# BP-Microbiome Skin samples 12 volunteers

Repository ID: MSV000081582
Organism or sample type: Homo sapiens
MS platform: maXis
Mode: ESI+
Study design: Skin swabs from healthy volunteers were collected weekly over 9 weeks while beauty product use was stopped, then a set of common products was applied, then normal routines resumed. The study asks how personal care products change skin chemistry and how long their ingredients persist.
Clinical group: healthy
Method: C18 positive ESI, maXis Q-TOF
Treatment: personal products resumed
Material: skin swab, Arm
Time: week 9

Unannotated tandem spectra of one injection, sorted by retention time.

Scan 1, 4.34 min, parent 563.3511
{"mzs": [561.336, 177.112, 563.354, 232.148, 193.052, 561.267, 83.046, 162.974, 329.880, 215.140, 210.114, 137.058, 168.107, 89.060, 318.215, 124.080, 220.943, 221.134, 222.154, 518.354, 269.068, 358.847, 149.098, 295.689, 87.044, 387.031, 417.190, 111.079],
 "intensities": [999, 916, 742, 569, 548, 500, 486, 479, 465, 458, 451, 437, 430, 423, 423, 416, 416, 409, 402, 389, 381, 381, 375, 375, 368, 361, 361, 354]}

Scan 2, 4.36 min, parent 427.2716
{"mzs": [427.273, 125.095, 425.252, 205.133, 284.173, 394.277, 395.122, 226.085, 161.092, 227.123, 164.080, 372.094, 377.266, 101.062, 409.214, 306.216, 258.169, 375.253, 425.227, 248.175, 207.025, 391.251, 245.137, 349.245, 227.102, 148.062, 212.124, 267.128],
 "intensities": [999, 615, 615, 607, 476, 461, 446, 438, 430, 423, 407, 400, 400, 392, 392, 384, 377, 377, 377, 369, 361, 361, 346, 346, 338, 330, 330, 330]}

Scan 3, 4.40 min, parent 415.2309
{"mzs": [97.103, 189.110, 415.230, 113.095, 226.079, 395.245, 343.272, 125.093, 107.082, 205.096, 111.079, 263.125, 153.092, 193.125, 163.073, 181.046, 345.204, 172.121, 370.034, 191.076, 238.153, 343.202, 369.247, 297.164, 263.167, 171.100, 217.093, 227.127],
 "intensities": [999, 949, 682, 641, 549, 541, 533, 500, 491, 491, 475, 475, 466, 441, 433, 433, 433, 425, 425, 408, 408, 408, 408, 391, 375, 366, 366, 366]}

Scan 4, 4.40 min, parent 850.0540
{"mzs": [807.991, 207.062, 639.974, 164.080, 236.876, 241.030, 574.451, 106.046, 247.956, 268.127, 252.234, 409.089, 163.040, 459.157, 473.192, 579.350, 219.139, 643.202, 847.243, 253.065, 333.047, 540.922, 554.993, 209.121, 431.932, 635.952, 267.122, 808.986],
 "intensities": [999, 811, 524, 516, 483, 475, 475, 467, 450, 450, 442, 442, 434, 426, 426, 426, 418, 418, 410, 401, 385, 385, 385, 377, 377, 377, 360, 360]}

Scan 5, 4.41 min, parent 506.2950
{"mzs": [227.130, 489.261, 471.268, 84.084, 395.229, 343.157, 191.133, 339.210, 235.089, 355.222, 133.059, 265.148, 168.074, 301.176, 157.102, 293.137, 407.234, 168.107, 176.980, 199.122, 165.049, 313.147, 389.205, 453.245, 77.904, 434.042, 141.069, 141.088],
 "intensities": [999, 602, 580, 566, 543, 514, 507, 485, 470, 470, 455, 455, 441, 426, 419, 419, 411, 404, 397, 397, 382, 382, 382, 382, 375, 375, 367, 367]}

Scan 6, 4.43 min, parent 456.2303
{"mzs": [239.123, 456.227, 305.181, 153.093, 423.279, 125.094, 184.162, 326.143, 454.308, 335.177, 307.094, 377.270, 267.118, 305.768, 201.096, 310.945, 325.175, 274.012, 211.089, 303.187, 454.233, 135.006, 162.868, 171.085, 87.044, 332.942, 454.283, 140.070],
 "intensities": [999, 858, 797, 757, 747, 737, 707, 686, 676, 555, 545, 535, 515, 515, 505, 505, 505, 494, 484, 484, 464, 454, 434, 434, 404, 404, 404, 394]}

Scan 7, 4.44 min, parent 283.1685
{"mzs": [107.050, 283.165, 190.134, 108.054, 107.073, 178.081, 219.145, 250.155, 147.083, 189.056, 133.064, 157.060, 265.166, 102.130, 189.120, 229.156, 177.088, 265.141, 263.163, 169.065, 267.155, 108.080, 189.154, 107.121, 226.067],
 "intensities": [999, 739, 607, 405, 348, 282, 242, 238, 224, 224, 207, 207, 198, 194, 189, 176, 172, 172, 158, 119, 92, 75, 62, 35, 26]}

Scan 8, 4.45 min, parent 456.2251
{"mzs": [456.232, 324.207, 413.189, 243.171, 331.058, 114.091, 212.090, 141.081, 231.079, 352.287, 279.216, 355.233, 294.128, 362.123, 205.153, 216.063, 239.124, 352.127, 247.095, 126.025, 194.127, 267.116, 277.084, 280.093, 357.128, 423.438, 179.104, 155.103],
 "intensities": [999, 589, 534, 520, 513, 479, 459, 452, 445, 431, 404, 397, 390, 390, 383, 383, 383, 383, 376, 363, 356, 356, 356, 349, 349, 349, 342, 335]}

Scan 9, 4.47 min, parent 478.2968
{"mzs": [89.064, 289.093, 476.328, 199.125, 478.295, 189.034, 458.199, 366.361, 142.093, 278.837, 107.090, 370.845, 463.272, 457.204, 381.230, 423.177, 444.277, 401.231, 335.169, 450.259, 429.201, 215.123, 307.153, 383.181, 427.272, 443.264, 123.040, 261.107],
 "intensities": [999, 935, 909, 845, 819, 794, 781, 768, 756, 717, 704, 704, 704, 691, 640, 640, 640, 627, 615, 602, 589, 563, 563, 563, 563, 563, 538, 538]}

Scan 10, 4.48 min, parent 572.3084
{"mzs": [140.067, 221.142, 89.063, 350.246, 537.396, 107.129, 133.087, 415.167, 155.101, 212.136, 243.028, 400.224, 168.107, 177.115, 391.267, 210.166, 347.142, 485.312, 536.262, 102.065, 163.083, 223.165, 156.100, 237.072, 267.119, 455.222, 143.104, 193.157],
 "intensities": [999, 947, 496, 458, 445, 432, 432, 425, 419, 419, 406, 393, 361, 361, 361, 335, 335, 329, 329, 322, 309, 309, 297, 290, 290, 290, 284, 284]}

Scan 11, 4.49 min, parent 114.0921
{"mzs": [114.089, 96.079, 93.027],
 "intensities": [999, 95, 17]}

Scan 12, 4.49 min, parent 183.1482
{"mzs": [159.968, 183.151, 143.998, 156.136, 160.974, 167.068, 165.095, 179.136, 159.998, 141.956],
 "intensities": [999, 853, 528, 439, 390, 390, 333, 211, 138, 89]}

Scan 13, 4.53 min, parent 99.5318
{"mzs": [97.028, 88.023, 79.022],
 "intensities": [999, 491, 427]}

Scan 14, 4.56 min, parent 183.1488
{"mzs": [156.142, 183.148, 157.140, 176.980, 143.998, 141.963, 143.112, 159.968, 123.062, 97.126, 125.988, 121.065, 177.975, 156.167, 114.933, 158.063, 124.043],
 "intensities": [999, 588, 468, 443, 430, 417, 405, 398, 392, 373, 373, 354, 297, 259, 202, 183, 107]}

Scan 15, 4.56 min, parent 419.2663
{"mzs": [131.088, 355.200, 125.105, 375.103, 197.046, 341.197, 217.148, 371.232, 191.141, 401.245, 118.083, 253.113, 302.253, 306.979, 93.067, 110.104, 191.070, 277.183, 260.173, 403.240, 417.227, 301.935, 401.143, 385.218, 309.201, 387.223, 217.078, 383.131],
 "intensities": [999, 900, 872, 858, 816, 802, 788, 788, 774, 760, 746, 746, 746, 746, 731, 661, 647, 647, 619, 619, 619, 591, 577, 549, 534, 534, 520, 520]}

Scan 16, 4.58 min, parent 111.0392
{"mzs": [100.035, 102.033, 105.021, 91.973, 99.093, 87.000],
 "intensities": [999, 466, 466, 333, 225, 175]}

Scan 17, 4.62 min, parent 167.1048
{"mzs": [107.051, 151.096, 148.975, 131.094, 110.997, 155.133],
 "intensities": [999, 741, 508, 475, 161, 48]}

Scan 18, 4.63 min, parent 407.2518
{"mzs": [407.256, 139.051, 217.140, 405.235, 289.158, 121.036, 140.051, 318.172, 125.094, 121.100, 251.212, 111.046, 122.043, 348.188, 387.245, 391.239, 175.146, 333.207, 402.442, 203.063, 245.137, 300.104, 329.011, 338.102, 370.283, 212.093, 405.207, 279.053],
 "intensities": [999, 963, 582, 484, 335, 330, 330, 314, 304, 299, 299, 283, 273, 258, 242, 232, 227, 227, 227, 216, 216, 211, 206, 196, 196, 190, 190, 185]}

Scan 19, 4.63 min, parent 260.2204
{"mzs": [106.085, 106.013, 243.233, 167.101, 198.895, 199.167, 225.151, 242.904],
 "intensities": [999, 705, 670, 635, 635, 540, 529, 294]}

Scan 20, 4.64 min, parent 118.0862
{"mzs": [118.086, 113.245],
 "intensities": [999, 129]}

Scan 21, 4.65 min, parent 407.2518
{"mzs": [407.251, 157.120, 89.063, 370.199, 405.239, 278.791, 387.290, 97.063, 102.051, 165.044, 281.052, 107.084, 205.085, 137.070, 139.046, 246.153, 121.037, 111.045, 405.202, 187.112, 201.124, 355.222, 361.235, 140.070, 209.075, 351.172, 307.122, 141.130],
 "intensities": [999, 356, 248, 227, 227, 203, 199, 192, 192, 189, 189, 182, 182, 178, 178, 178, 175, 164, 147, 143, 140, 129, 129, 126, 122, 122, 115, 112]}

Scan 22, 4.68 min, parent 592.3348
{"mzs": [360.079, 142.091, 451.251, 193.048, 110.035, 411.215, 423.193, 322.213, 437.244, 443.146, 233.143, 577.313, 321.197, 427.243, 125.097, 535.316, 555.311, 171.116, 576.286, 397.231, 535.364, 124.083, 173.064, 245.143, 390.064, 223.058, 285.986, 454.937],
 "intensities": [999, 987, 862, 849, 799, 749, 724, 699, 699, 699, 674, 662, 637, 637, 624, 624, 624, 612, 612, 599, 599, 587, 574, 574, 574, 562, 562, 562]}

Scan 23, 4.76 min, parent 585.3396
{"mzs": [133.085, 585.344, 583.332, 193.054, 305.858, 202.098, 360.211, 176.082, 268.173, 570.265, 194.049, 326.122, 189.119, 564.739, 404.299, 540.972, 275.118, 219.089, 277.209, 507.271, 124.078, 227.001, 225.115, 303.187, 321.208, 551.285, 227.126, 233.076],
 "intensities": [999, 592, 571, 507, 507, 485, 478, 471, 471, 471, 464, 457, 442, 442, 435, 435, 414, 407, 400, 400, 392, 392, 378, 378, 378, 378, 371, 371]}

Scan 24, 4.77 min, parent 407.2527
{"mzs": [407.252, 139.052, 140.046, 113.098, 298.234, 405.250, 109.101, 217.142, 244.935, 110.079, 289.141, 262.113, 303.277, 121.038, 249.159, 344.931, 113.063, 191.174, 382.656, 389.287, 207.137, 295.193, 366.228, 240.229, 302.706, 405.178, 344.056, 143.109],
 "intensities": [999, 417, 255, 248, 226, 219, 212, 212, 212, 198, 198, 194, 187, 176, 158, 158, 151, 151, 151, 147, 140, 140, 140, 137, 137, 137, 129, 115]}

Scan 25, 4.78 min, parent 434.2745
{"mzs": [154.099, 139.057, 162.092, 272.195, 307.153, 201.110, 400.264, 432.293, 352.996, 281.245, 173.137, 340.933, 432.257, 245.128, 372.175, 325.096, 416.302, 397.255, 399.237, 410.320, 431.159, 417.901, 356.963, 387.243, 259.160, 365.275, 417.207, 239.087],
 "intensities": [999, 847, 801, 755, 685, 674, 674, 662, 615, 604, 592, 592, 592, 581, 581, 534, 534, 522, 522, 511, 500, 465, 441, 430, 418, 418, 406, 372]}

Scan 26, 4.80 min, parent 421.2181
{"mzs": [419.244, 139.050, 164.117, 406.187, 180.071, 228.125, 396.130, 171.134, 321.140, 247.086, 402.267, 386.234, 403.991, 374.953, 368.258, 191.103, 403.256, 312.190, 355.132, 233.112, 400.833, 402.115, 419.275, 369.251, 398.809, 245.177, 251.127, 144.105],
 "intensities": [999, 886, 586, 500, 366, 366, 360, 353, 353, 346, 346, 340, 333, 326, 320, 306, 300, 293, 280, 273, 273, 266, 266, 260, 260, 246, 246, 226]}

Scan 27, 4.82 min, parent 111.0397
{"mzs": [97.028, 88.021, 111.041, 79.018, 100.011, 96.012, 99.010],
 "intensities": [999, 546, 546, 492, 398, 289, 289]}

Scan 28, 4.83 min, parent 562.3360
{"mzs": [223.118, 207.114, 546.591, 345.249, 255.115, 127.077, 325.128, 88.028, 453.242, 363.214, 547.309, 150.096, 292.103, 433.888, 343.150, 507.298, 546.254, 243.146, 385.126, 523.186, 199.119, 490.779, 124.083, 542.315, 542.407, 197.049, 219.124, 454.267],
 "intensities": [999, 903, 903, 890, 876, 862, 862, 835, 835, 807, 794, 766, 766, 739, 725, 725, 725, 712, 712, 712, 698, 698, 684, 684, 684, 671, 671, 671]}

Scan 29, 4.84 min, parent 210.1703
{"mzs": [100.099, 138.133, 165.153, 195.128, 158.038, 153.097, 123.115, 151.040, 183.990, 149.058, 126.059, 193.136],
 "intensities": [999, 474, 460, 423, 416, 408, 394, 335, 321, 306, 299, 292]}

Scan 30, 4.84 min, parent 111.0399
{"mzs": [100.036, 99.013, 90.948, 88.024, 96.009, 82.022, 87.005],
 "intensities": [999, 889, 828, 743, 743, 731, 597]}
